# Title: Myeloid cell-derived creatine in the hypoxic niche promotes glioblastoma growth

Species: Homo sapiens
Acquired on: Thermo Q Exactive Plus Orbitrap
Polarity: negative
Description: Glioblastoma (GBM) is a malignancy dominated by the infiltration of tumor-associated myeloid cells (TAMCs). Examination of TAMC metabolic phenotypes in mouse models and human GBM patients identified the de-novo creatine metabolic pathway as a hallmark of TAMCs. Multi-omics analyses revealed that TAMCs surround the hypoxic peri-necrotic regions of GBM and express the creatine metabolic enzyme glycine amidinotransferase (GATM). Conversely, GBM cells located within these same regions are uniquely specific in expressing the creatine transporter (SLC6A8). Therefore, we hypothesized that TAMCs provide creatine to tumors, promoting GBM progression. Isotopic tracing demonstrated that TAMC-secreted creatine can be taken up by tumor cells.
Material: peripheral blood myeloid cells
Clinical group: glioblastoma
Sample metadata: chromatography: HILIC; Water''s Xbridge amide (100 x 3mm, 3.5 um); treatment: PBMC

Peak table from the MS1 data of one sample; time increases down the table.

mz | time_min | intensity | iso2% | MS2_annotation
112.0517 | 14.31 | 6.6e5 | - |
60.0171 | 14.34 | 3.8e6 | - |
114.0561 | 14.34 | 8.2e5 | - |
89.0247 | 14.38 | 4.1e6 | - |
92.0346 | 14.41 | 2.4e6 | - |
120.0383 | 14.41 | 1.2e6 | - |
116.0717 | 14.41 | 1.1e6 | - | C5H10NO2-
130.0874 | 14.44 | 1.4e6 | - |
89.0247 | 14.48 | 4.1e6 | - |
128.0354 | 14.51 | 9.7e5 | - |
130.0874 | 14.58 | 1.5e6 | - |
88.0406 | 14.61 | 1.6e6 | - |
88.0407 | 14.71 | 1.5e6 | - |
116.0718 | 14.71 | 1.1e6 | - | C5H10NO2-
61.9883 | 14.75 | 7.3e5 | - |
96.9695 | 14.88 | 7.0e6 | - |
119.0350 | 14.92 | 2.6e7 | - |
92.0346 | 14.92 | 2.3e6 | - |
130.0874 | 15.02 | 1.4e6 | - | C6H12NO2-
114.0561 | 15.02 | 7.3e5 | - |
112.0517 | 15.08 | 6.2e5 | - |
60.0171 | 15.15 | 3.6e6 | - |
128.0354 | 15.15 | 8.3e5 | - |
60.0171 | 15.32 | 3.4e6 | - |
92.0346 | 15.32 | 2.3e6 | - |
120.0383 | 15.32 | 1.3e6 | - |
114.0561 | 15.32 | 8.0e5 | - |
61.9883 | 15.35 | 8.0e5 | - |
60.0171 | 15.42 | 3.4e6 | - |
112.0517 | 15.45 | 6.1e5 | - |
92.0346 | 15.49 | 2.2e6 | - |
130.0874 | 15.49 | 1.5e6 | - | C6H12NO2-
61.0181 | 15.52 | 2.0e6 | - |
116.0719 | 15.52 | 1.0e6 | - | C5H10NO2-
92.0346 | 15.62 | 2.5e6 | - |
119.0350 | 15.65 | 2.8e7 | - |
60.0171 | 15.65 | 3.5e6 | - |
128.0354 | 15.69 | 9.0e5 | - |
96.9695 | 15.72 | 5.5e6 | - |
60.0171 | 15.96 | 3.7e6 | - |
112.0516 | 15.99 | 6.1e5 | - |
61.0180 | 16.09 | 2.0e6 | - |
88.0407 | 16.09 | 1.4e6 | - |
96.9695 | 16.12 | 4.6e6 | - |
60.0172 | 16.12 | 3.3e6 | - |
130.0874 | 16.12 | 1.4e6 | - | C6H12NO2-
134.0473 | 16.12 | 3.7e5 | - | C5H4N5-
60.0171 | 16.19 | 3.4e6 | - |
119.0350 | 16.22 | 2.5e7 | - |
128.0354 | 16.22 | 9.0e5 | - |
130.0874 | 16.29 | 1.4e6 | - | C6H12NO2-
112.0517 | 16.29 | 6.1e5 | - |
119.0350 | 16.49 | 2.6e7 | - |
92.0346 | 16.49 | 2.5e6 | - |
88.0406 | 16.49 | 1.5e6 | - |
60.0171 | 16.53 | 3.5e6 | - |
61.9883 | 16.53 | 8.6e5 | - |
98.9667 | 16.53 | 5.5e5 | - |
89.0247 | 16.56 | 4.4e6 | - |
116.0717 | 16.56 | 1.1e6 | - | C5H10NO2-
128.0354 | 16.59 | 8.9e5 | - |
120.0383 | 16.63 | 1.2e6 | - |
134.0473 | 16.63 | 3.5e5 | - | C5H4N5-
119.0177 | 16.69 | 2.8e5 | - |
61.0182 | 16.73 | 1.7e6 | - |
92.0346 | 16.80 | 2.4e6 | - |
116.0717 | 16.90 | 1.1e6 | - | C5H10NO2-
61.0182 | 17.06 | 2.0e6 | - |
89.0247 | 17.16 | 4.3e6 | - |
130.0874 | 17.20 | 1.5e6 | - | C6H12NO2-
128.0354 | 17.20 | 8.6e5 | - |
60.0171 | 17.23 | 3.5e6 | - |
96.9695 | 17.26 | 3.8e6 | - |
112.0516 | 17.30 | 5.8e5 | - |
89.0247 | 17.33 | 4.6e6 | - |
92.0346 | 17.33 | 2.4e6 | - |
60.0171 | 17.36 | 3.6e6 | - |
61.9883 | 17.43 | 7.4e5 | - |
92.0346 | 17.46 | 2.3e6 | - |
120.0385 | 17.46 | 1.1e6 | - |
129.0558 | 17.46 | 2.7e5 | - |
88.0406 | 17.60 | 1.4e6 | - |
89.0247 | 17.63 | 4.3e6 | - |
92.0346 | 17.63 | 2.4e6 | - |
130.0874 | 17.63 | 1.5e6 | - | C6H12NO2-
96.9695 | 17.66 | 3.3e6 | - |
128.0354 | 17.73 | 8.6e5 | - |
134.0473 | 17.80 | 3.2e5 | - |
61.9883 | 17.86 | 8.6e5 | - |
61.0181 | 17.96 | 1.9e6 | - |
89.0247 | 18.00 | 4.6e6 | - |
92.0346 | 18.06 | 2.5e6 | - |
88.0407 | 18.10 | 1.2e6 | - |
61.9883 | 18.13 | 9.0e5 | - |
134.0473 | 18.13 | 3.4e5 | - | C5H4N5-
60.0171 | 18.20 | 3.4e6 | - |
89.0247 | 18.26 | 4.5e6 | - |
60.0171 | 18.33 | 3.1e6 | - |
61.0182 | 18.43 | 1.9e6 | - |
130.0874 | 18.50 | 1.2e6 | - | C6H12NO2-
88.0406 | 18.50 | 1.2e6 | - |
60.0171 | 18.80 | 3.2e6 | - |
60.0171 | 18.90 | 3.3e6 | - |
92.0346 | 18.90 | 3.0e6 | - |
